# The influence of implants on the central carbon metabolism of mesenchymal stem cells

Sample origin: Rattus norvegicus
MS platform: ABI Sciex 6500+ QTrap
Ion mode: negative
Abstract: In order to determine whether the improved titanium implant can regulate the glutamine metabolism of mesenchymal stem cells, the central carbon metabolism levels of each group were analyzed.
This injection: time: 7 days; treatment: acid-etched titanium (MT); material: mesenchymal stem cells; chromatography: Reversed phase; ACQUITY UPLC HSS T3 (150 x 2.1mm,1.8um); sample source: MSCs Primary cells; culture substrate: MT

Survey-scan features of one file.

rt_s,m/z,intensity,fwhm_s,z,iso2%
340,78.900,1.0e5,3,-,-
343,205.900,4.7e3,3,-,-
345,136.800,2.0e3,3,-,-
363,78.900,5.0e3,8,-,-
365,205.900,2.3e3,5,-,-
365,136.800,4.3e3,9,-,-
375,177.900,2.0e3,3,-,-
378,205.900,2.3e3,3,-,-
381,205.900,2.7e3,4,-,-
386,136.800,1.7e3,4,-,-
407,136.800,2.4e4,6,-,-
411,205.900,2.3e3,3,-,-
416,78.900,2.7e3,3,-,-
426,205.900,3.7e3,4,-,-
436,78.900,7.7e3,3,-,-
437,136.800,1.2e4,3,-,-
447,205.900,3.3e3,2,-,-
457,78.900,2.0e4,3,-,-
466,136.800,1.7e3,4,-,-
471,205.900,3.0e3,5,-,-
475,78.900,3.0e3,6,-,-
488,136.800,2.0e4,4,-,-
500,205.900,2.7e3,6,-,-
507,219.800,2.3e3,2,-,-
510,136.800,6.6e4,6,-,-
515,78.900,2.2e4,3,-,-
530,177.900,3.7e3,5,-,-
535,136.800,1.1e4,4,-,-
536,78.900,3.3e3,2,-,-
546,205.900,2.0e3,6,-,-
548,136.800,2.3e3,6,-,-
552,78.900,3.0e3,6,-,-
555,232.300,3.0e3,2,-,-
559,232.300,2.3e3,3,-,-
563,205.900,2.7e3,3,-,-
563,232.300,3.0e3,3,-,-
567,136.800,7.3e3,4,-,-
574,78.900,2.7e3,6,-,-
579,205.900,8.3e4,5,-,-
581,136.800,7.0e3,3,-,-
